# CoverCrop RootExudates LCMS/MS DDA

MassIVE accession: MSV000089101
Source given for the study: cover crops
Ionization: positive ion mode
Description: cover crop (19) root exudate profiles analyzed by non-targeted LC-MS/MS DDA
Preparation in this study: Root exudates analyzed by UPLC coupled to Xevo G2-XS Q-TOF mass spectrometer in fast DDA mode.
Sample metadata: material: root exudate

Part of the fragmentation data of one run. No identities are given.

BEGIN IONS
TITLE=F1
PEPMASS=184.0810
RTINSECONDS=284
168.0805 100
169.0877 60
128.0653 59
182.0965 31
157.0901 24
154.0642 23
129.0714 21
128.0575 16
115.0555 12
154.0703 11
143.0759 11
141.0697 10
129.0823 9
84.9573 8
141.0637 7
127.0595 7
156.0776 6
167.0844 6
END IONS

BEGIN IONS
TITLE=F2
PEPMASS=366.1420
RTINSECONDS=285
225.0906 100
119.0510 51
107.0502 39
136.0771 34
197.0966 32
242.1177 20
169.1034 14
213.0919 13
348.1638 8
226.0927 7
348.1963 7
197.1065 6
137.0617 5
226.1020 5
124.0777 4
308.1585 4
END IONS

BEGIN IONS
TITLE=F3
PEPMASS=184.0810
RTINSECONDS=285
168.0828 100
169.0908 66
182.0948 60
128.0628 59
129.0693 54
156.0852 20
127.0529 19
154.0605 16
182.1095 16
167.0765 13
115.0544 13
170.0920 11
154.0703 11
157.0962 11
143.0736 10
130.0695 10
64.0101 10
116.0572 9
END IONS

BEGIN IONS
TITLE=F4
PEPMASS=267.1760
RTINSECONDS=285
103.0507 100
185.1255 58
185.1358 46
107.0559 13
98.0969 12
135.1109 12
158.1185 11
83.0838 10
107.0487 9
185.0653 9
209.0856 8
135.0870 8
186.1311 8
121.1049 7
208.0997 7
112.9740 7
186.0800 7
179.0784 7
END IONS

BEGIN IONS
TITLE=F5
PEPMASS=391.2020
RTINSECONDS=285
112.1129 100
140.1067 64
120.0929 60
376.0923 60
316.1086 55
277.1340 45
123.0503 39
285.0648 36
114.0930 36
134.0661 34
209.1670 34
328.1846 31
111.0843 30
279.1358 30
254.0820 30
328.0248 30
350.2290 30
310.2187 29
END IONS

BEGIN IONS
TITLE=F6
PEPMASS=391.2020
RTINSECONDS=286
362.2552 100
112.1115 97
332.2289 87
238.0536 79
268.0398 70
309.1848 67
114.0909 64
193.0255 60
241.0828 59
249.1035 59
213.2019 58
177.1336 57
236.1190 57
373.2363 57
333.2475 52
351.1841 52
373.1673 51
140.1037 50
END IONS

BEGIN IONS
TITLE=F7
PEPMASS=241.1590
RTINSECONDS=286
81.0696 100
81.0739 36
98.0963 30
116.1118 28
159.0912 28
83.0881 21
98.1025 20
116.1053 19
79.0603 18
159.1061 18
159.1000 17
114.0947 17
143.1233 17
71.0891 16
97.0670 15
150.1318 14
61.0424 14
196.1726 13
END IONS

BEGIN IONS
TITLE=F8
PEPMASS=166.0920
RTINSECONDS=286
84.9613 100
164.0619 8
152.0628 6
124.0914 6
121.0695 6
56.0463 6
133.0855 5
95.0442 5
123.0746 5
141.0582 4
148.0745 4
END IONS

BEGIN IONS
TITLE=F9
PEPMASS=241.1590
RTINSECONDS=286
159.0947 100
81.0682 69
81.0744 58
98.0977 43
116.1070 42
143.1158 37
79.0555 23
91.0600 15
100.1101 15
224.1466 15
91.0523 14
77.0406 14
165.9285 14
171.0840 13
207.1803 12
200.0726 11
98.0927 11
108.0943 11
END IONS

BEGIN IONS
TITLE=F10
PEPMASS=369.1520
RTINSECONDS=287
112.1132 100
288.1653 86
352.1293 56
196.1267 47
145.1114 45
256.2057 44
287.1635 38
209.1008 36
287.1479 35
206.1263 32
286.9995 30
100.0745 28
340.2314 27
167.1236 27
329.1379 27
113.1163 25
243.0977 24
268.1422 24
END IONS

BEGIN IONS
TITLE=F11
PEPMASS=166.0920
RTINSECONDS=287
84.9596 100
140.0496 17
139.0543 15
151.0282 14
152.0652 11
84.0425 10
83.0637 7
106.0663 7
84.0502 7
78.0383 6
79.0618 6
83.0832 6
120.0866 6
141.0734 6
152.0583 6
154.0137 6
109.0508 5
163.9251 5
END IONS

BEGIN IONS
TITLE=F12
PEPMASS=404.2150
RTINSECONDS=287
102.0922 100
173.0984 83
209.1185 75
135.0823 66
84.0801 15
281.1492 10
386.2303 9
281.1377 8
323.1144 8
112.1120 8
280.1506 7
387.1936 7
136.0875 7
267.1911 6
136.0796 6
174.0974 6
282.1342 6
387.2403 6
END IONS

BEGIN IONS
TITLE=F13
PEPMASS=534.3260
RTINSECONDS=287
103.0743 100
89.0601 89
133.0851 82
147.1004 54
177.1139 41
103.0817 27
133.0963 21
147.1086 18
289.1420 18
371.9565 14
59.0467 14
437.1876 12
316.1555 11
356.1059 11
175.0943 10
181.1315 10
384.3651 10
210.1316 10
END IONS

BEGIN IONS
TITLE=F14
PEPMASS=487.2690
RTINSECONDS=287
97.0299 100
220.0610 41
427.2391 16
133.0898 12
461.2732 9
470.1742 9
318.1370 7
428.2326 7
470.2239 7
325.2026 7
238.0713 6
288.1524 6
254.0681 5
381.2264 5
323.2561 5
228.0699 5
395.2179 5
124.0382 4
END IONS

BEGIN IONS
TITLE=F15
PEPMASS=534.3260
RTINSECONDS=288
103.0755 100
133.0823 69
147.1028 60
133.0913 55
89.0623 37
177.1151 29
444.2157 15
383.8113 15
517.2475 15
431.0473 13
462.2204 13
518.2599 13
439.0498 13
517.3113 12
84.0838 11
440.7964 11
87.0459 11
358.1909 10
END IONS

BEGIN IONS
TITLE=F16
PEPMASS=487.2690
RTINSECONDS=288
220.0625 100
97.0282 97
97.0366 40
97.0238 38
427.2419 23
209.1994 23
106.0292 22
89.0637 21
124.0414 20
177.1130 18
427.2270 18
469.2284 17
274.1255 16
133.0849 16
273.1190 15
112.1142 14
89.0586 13
318.1339 13
END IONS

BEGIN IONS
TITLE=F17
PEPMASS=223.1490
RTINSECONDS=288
98.0969 100
143.1175 41
81.0695 28
79.0552 9
83.0863 7
99.1039 7
97.9735 6
END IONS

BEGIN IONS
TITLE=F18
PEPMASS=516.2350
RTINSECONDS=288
288.1465 100
84.0810 84
144.1020 83
270.1342 31
289.1454 12
252.1229 9
124.0782 7
127.0382 7
270.1528 6
126.0930 5
309.2146 5
314.2473 4
187.0681 4
382.1957 4
END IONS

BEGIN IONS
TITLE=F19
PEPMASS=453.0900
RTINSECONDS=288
209.2014 100
305.1582 44
291.0648 33
292.0683 7
306.1650 6
210.2125 6
210.1981 5
228.1642 4
END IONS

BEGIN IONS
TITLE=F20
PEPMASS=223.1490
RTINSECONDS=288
98.0966 100
143.1169 38
79.0554 16
81.0757 13
81.0692 13
144.1194 9
143.1261 8
99.0987 6
97.9755 4
END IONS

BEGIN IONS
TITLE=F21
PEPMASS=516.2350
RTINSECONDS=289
288.1472 100
84.0810 70
144.1029 51
270.1346 25
309.2169 12
126.0909 9
289.1474 7
289.1629 6
142.0857 5
END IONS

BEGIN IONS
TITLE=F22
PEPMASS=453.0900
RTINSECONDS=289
209.2016 100
305.1562 29
291.0639 16
210.1986 7
END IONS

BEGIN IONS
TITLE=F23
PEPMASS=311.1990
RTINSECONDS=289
211.0659 100
130.0505 52
112.0409 40
212.1255 38
112.1112 26
212.1356 18
229.0757 16
114.0553 16
84.0456 11
213.1330 11
115.0617 10
170.1373 8
212.0631 8
100.1130 7
193.9764 7
194.1151 7
166.1250 6
184.1406 6
END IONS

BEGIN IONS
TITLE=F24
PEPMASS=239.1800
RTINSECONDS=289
157.1353 100
142.0649 15
75.0535 12
156.0862 10
142.0734 10
158.1423 10
75.0594 9
168.0826 9
158.1340 6
158.0927 5
239.1820 4
115.0654 4
END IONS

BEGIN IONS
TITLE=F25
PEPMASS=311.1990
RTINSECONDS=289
211.0628 100
130.0504 38
212.1284 37
212.0706 24
114.0538 22
230.1108 15
114.0594 12
212.0641 10
229.0720 10
194.1170 9
212.0826 9
112.1095 9
112.1149 9
213.0891 8
147.0781 8
109.0839 7
112.0464 7
112.0390 7
END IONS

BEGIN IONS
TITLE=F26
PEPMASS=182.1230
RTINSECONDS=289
100.0781 100
153.0694 18
110.1025 14
97.9684 10
147.0118 9
83.0863 9
97.9798 8
167.0736 8
59.9924 7
128.0695 7
123.1012 6
124.0340 5
124.0838 5
100.9616 5
153.0762 5
83.0485 4
164.0156 4
55.0536 4
END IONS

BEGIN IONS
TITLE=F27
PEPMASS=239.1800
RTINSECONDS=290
157.1347 100
75.0569 38
142.0705 32
142.0621 22
158.0985 13
156.0798 7
83.0885 6
158.1384 6
122.0322 6
91.0544 5
182.1015 5
143.0711 4
115.0574 4
END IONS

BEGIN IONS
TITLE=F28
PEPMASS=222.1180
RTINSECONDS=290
140.0700 100
98.0966 30
94.0666 22
122.0580 19
97.0530 16
83.0838 12
143.1204 12
98.1049 11
111.0415 10
134.0891 9
80.0475 9
80.0544 7
96.0453 6
122.0675 6
83.0884 6
205.1699 6
110.0690 5
105.0717 5
END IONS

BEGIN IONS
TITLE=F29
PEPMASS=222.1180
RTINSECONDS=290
140.0692 100
140.0791 43
122.0617 29
94.0692 22
98.0945 19
141.0778 18
80.0487 11
97.0554 10
163.0894 10
55.0607 9
69.9980 9
98.1006 9
143.1234 8
167.0443 8
84.0481 7
205.1757 7
95.0499 6
121.0982 6
END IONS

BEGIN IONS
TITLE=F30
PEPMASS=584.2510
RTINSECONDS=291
524.2131 100
144.1006 61
97.0305 44
288.1506 37
270.1277 36
84.0816 29
525.2131 24
288.1401 21
270.1406 21
144.1095 20
186.1148 18
270.1183 12
257.1415 11
391.1075 11
252.1234 10
281.0560 10
97.0361 8
124.0732 8
END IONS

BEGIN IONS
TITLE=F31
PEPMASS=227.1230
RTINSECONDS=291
118.0656 100
145.0729 62
145.0819 42
146.0834 12
91.0557 8
181.1790 6
119.0683 5
105.0344 5
100.9366 4
105.0393 4
END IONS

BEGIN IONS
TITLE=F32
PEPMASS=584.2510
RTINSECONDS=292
524.2105 100
270.1352 63
144.1026 61
348.2000 39
288.1471 35
525.2321 29
281.0582 19
524.2465 17
166.1269 16
97.0291 15
252.1264 15
451.2054 14
271.1299 12
566.3097 11
479.7717 11
541.2783 9
424.3286 8
410.2204 8
END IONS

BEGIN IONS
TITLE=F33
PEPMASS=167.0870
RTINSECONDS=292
84.9619 100
80.0505 54
67.0441 47
82.0667 39
95.0588 39
139.0648 38
91.0524 34
95.0640 34
82.0607 32
123.1053 28
94.0644 25
139.1215 25
127.0607 24
152.0709 22
82.0537 21
91.0584 21
83.0505 19
105.0669 19
END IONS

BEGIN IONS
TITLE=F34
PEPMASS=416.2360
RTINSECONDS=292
398.2516 100
399.2590 51
112.1111 42
398.2660 39
178.1223 38
178.1338 12
380.2524 10
226.1432 10
112.1184 10
96.0445 8
146.0889 7
146.0813 6
155.1095 5
179.1221 5
255.1661 5
192.1447 5
316.1700 5
100.0465 4
END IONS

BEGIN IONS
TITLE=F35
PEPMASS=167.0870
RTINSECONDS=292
84.9608 100
94.0654 50
95.0615 31
82.0662 29
79.0615 29
84.9659 25
152.0683 20
77.0398 19
96.0682 17
81.0600 17
122.0967 16
67.0449 16
80.0476 15
127.0510 14
51.0263 14
82.0557 13
136.0802 12
92.0502 12
END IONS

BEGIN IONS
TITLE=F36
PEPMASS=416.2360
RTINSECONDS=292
398.2534 100
112.1131 35
178.1199 20
178.1295 16
96.0460 7
190.1278 6
179.1258 6
208.1299 6
302.0945 5
381.2564 5
399.2434 4
226.1478 4
END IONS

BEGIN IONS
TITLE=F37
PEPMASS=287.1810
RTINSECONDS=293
205.1357 100
123.0553 23
108.0473 13
206.1418 10
117.0064 7
206.1320 7
112.1125 6
173.1339 6
84.0841 5
206.1147 5
270.1472 5
205.0516 5
189.1000 5
91.0555 5
107.0446 5
134.0553 5
86.0887 4
108.9971 4
END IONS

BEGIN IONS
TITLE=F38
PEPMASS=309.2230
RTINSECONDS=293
112.1118 100
111.0472 25
228.1033 16
100.1125 15
210.1523 9
83.0837 8
105.0339 8
111.0411 5
113.1184 4
198.1467 4
END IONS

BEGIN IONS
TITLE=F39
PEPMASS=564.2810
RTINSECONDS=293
270.1333 100
420.1869 67
144.1016 35
288.1482 17
402.1808 11
271.1344 11
288.1399 8
84.0834 7
84.0772 6
252.1266 6
421.2026 5
384.1617 5
504.2443 5
97.0311 4
421.1796 4
252.1402 4
258.1512 4
END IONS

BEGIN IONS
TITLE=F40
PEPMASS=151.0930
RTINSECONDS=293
69.0471 100
69.0419 88
83.0870 14
55.0551 12
70.0563 9
END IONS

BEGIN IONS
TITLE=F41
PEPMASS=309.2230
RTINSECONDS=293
112.1125 100
111.0467 21
112.1198 21
100.1124 15
228.0987 14
145.0601 10
99.0442 7
210.1505 6
228.1162 5
112.0499 5
100.1197 5
113.1109 4
291.2224 4
293.1896 4
198.1515 4
END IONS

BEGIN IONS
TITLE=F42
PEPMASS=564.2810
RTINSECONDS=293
270.1342 100
144.1027 46
420.1836 46
271.1412 20
402.1805 13
84.0816 11
564.2753 10
288.1564 10
252.1320 9
84.0876 9
421.1943 8
288.1417 7
144.1141 6
84.0763 6
546.2953 6
289.1551 6
272.1704 6
319.9918 5
END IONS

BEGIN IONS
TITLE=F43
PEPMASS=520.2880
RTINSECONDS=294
288.1443 100
144.1002 68
270.1407 44
417.2818 35
289.1467 28
416.2615 25
84.0803 19
145.0503 19
416.2783 19
401.1118 17
270.1275 16
126.0935 14
84.0860 13
111.1242 13
81.0716 11
252.1259 11
299.1729 11
512.2831 10
END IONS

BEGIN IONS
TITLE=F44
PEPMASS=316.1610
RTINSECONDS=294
135.0824 100
135.0637 15
267.1402 13
107.0696 9
202.1025 9
234.9904 8
255.1795 7
107.0477 6
120.0766 6
160.9900 6
201.0791 5
89.0864 5
129.0706 5
213.1211 5
255.1636 5
112.1177 5
150.0228 4
159.0878 4
END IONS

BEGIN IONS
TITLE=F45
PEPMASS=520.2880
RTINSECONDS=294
288.1444 100
144.1021 62
288.1590 39
84.0769 19
144.1106 19
270.1384 15
84.0830 13
105.0707 12
470.3286 12
182.1269 11
393.1870 10
294.1541 9
121.0379 9
503.1779 9
145.0472 8
270.1255 8
416.2706 7
437.1858 7
END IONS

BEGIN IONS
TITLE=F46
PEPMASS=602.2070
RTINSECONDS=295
288.1408 100
288.1519 55
270.1371 40
84.0830 28
84.0879 19
144.1071 18
144.1005 14
114.1016 10
252.1270 10
124.0749 9
226.1326 8
289.1569 8
573.1991 8
107.0536 7
414.1640 7
549.1534 6
259.1079 6
584.1701 6
END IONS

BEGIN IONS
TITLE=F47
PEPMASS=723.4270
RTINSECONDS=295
133.0871 100
89.0586 36
177.1147 27
131.0713 18
221.1459 15
87.0466 10
327.2084 10
223.1680 10
714.8183 8
723.4348 7
159.1046 7
509.1749 6
221.1348 6
219.1329 6
706.2039 5
522.1630 5
265.1783 4
670.2306 4
END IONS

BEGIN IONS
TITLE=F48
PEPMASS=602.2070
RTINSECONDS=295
288.1444 100
144.1071 47
144.0991 42
84.0819 41
270.1327 30
289.1547 23
124.0819 12
268.0899 12
270.1484 10
465.3362 6
145.0291 6
312.2123 6
567.2159 6
174.0733 6
315.1454 6
396.2564 5
567.1024 5
585.3250 5
END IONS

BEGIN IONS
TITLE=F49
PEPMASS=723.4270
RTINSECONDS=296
133.0871 100
177.1141 49
89.0610 42
131.0711 12
175.0998 12
87.0442 6
221.1387 6
265.1638 5
117.0940 5
489.1930 5
547.3141 5
670.2725 4
178.1213 4
327.0938 4
573.2514 4
END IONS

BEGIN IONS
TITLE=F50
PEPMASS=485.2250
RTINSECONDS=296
485.2242 100
84.0866 59
209.1236 56
165.0913 51
467.2836 50
288.1501 49
288.1614 48
429.2220 47
468.2149 47
468.3117 45
254.2121 44
319.1517 40
270.1501 38
319.1073 38
127.0755 37
408.6650 36
357.1519 35
173.0863 34
END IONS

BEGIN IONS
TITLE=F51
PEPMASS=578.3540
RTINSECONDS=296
133.0890 100
103.0729 87
147.1042 69
103.0779 44
89.0593 39
177.1126 32
177.1218 24
84.0814 21
561.2444 16
309.1969 15
134.0893 14
451.1878 12
112.0723 11
255.2362 11
365.1102 11
468.1190 11
551.3720 11
562.2943 10
END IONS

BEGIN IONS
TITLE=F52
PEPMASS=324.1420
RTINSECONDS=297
181.0774 100
184.1350 22
225.0733 21
224.0819 14
225.0610 14
196.0903 14
182.0814 13
225.0905 12
306.1671 9
207.1184 8
98.0985 8
226.1434 8
112.1139 7
306.1806 7
278.1743 7
195.1427 7
196.0820 6
197.0969 6
END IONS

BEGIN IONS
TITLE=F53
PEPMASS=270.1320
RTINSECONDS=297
188.0848 100
187.0825 58
69.0437 47
152.1241 12
137.0818 11
227.0647 10
252.1740 9
211.2059 8
98.0958 8
146.0423 7
70.0466 7
169.0743 7
147.0850 6
166.0238 6
128.0751 6
79.0578 5
170.0774 5
70.0512 5
END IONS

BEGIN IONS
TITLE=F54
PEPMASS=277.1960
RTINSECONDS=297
177.1396 100
95.0601 29
95.0681 14
161.0841 6
195.1542 5
178.1434 4
END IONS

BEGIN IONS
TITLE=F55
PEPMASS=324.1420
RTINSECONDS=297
181.0776 100
184.1371 44
225.0645 33
196.0843 23
224.0766 16
226.0709 14
112.1107 10
182.0799 9
197.0903 9
225.0809 9
93.0743 8
196.0963 8
224.0889 8
179.1107 6
223.1499 6
251.2145 6
306.1599 5
307.2371 5
END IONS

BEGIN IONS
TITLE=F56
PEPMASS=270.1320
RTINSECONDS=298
188.0855 100
187.0815 68
69.0453 31
150.1105 8
152.1320 7
105.0704 6
70.0508 5
189.0862 5
224.1503 5
68.0555 4
END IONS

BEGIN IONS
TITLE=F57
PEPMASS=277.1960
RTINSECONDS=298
177.1400 100
95.0617 53
178.1488 11
161.0851 8
195.1488 6
177.1124 5
201.0526 5
END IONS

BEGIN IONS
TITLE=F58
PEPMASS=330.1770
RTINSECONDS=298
135.0809 100
102.0925 43
267.1384 25
84.0801 11
107.0483 11
136.0853 8
312.1953 4
END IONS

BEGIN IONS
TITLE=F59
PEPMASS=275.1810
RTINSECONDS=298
111.0558 100
193.1342 40
151.0442 17
194.1187 6
112.0589 5
END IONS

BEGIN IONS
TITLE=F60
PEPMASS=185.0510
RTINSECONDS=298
167.0583 100
140.0497 70
167.0661 70
143.0752 29
170.1026 23
168.0614 20
157.0764 13
69.0439 13
170.0933 11
79.0548 11
141.0589 10
130.0653 9
171.1031 9
116.0546 7
141.0503 7
166.0540 7
81.0460 7
129.0734 6
END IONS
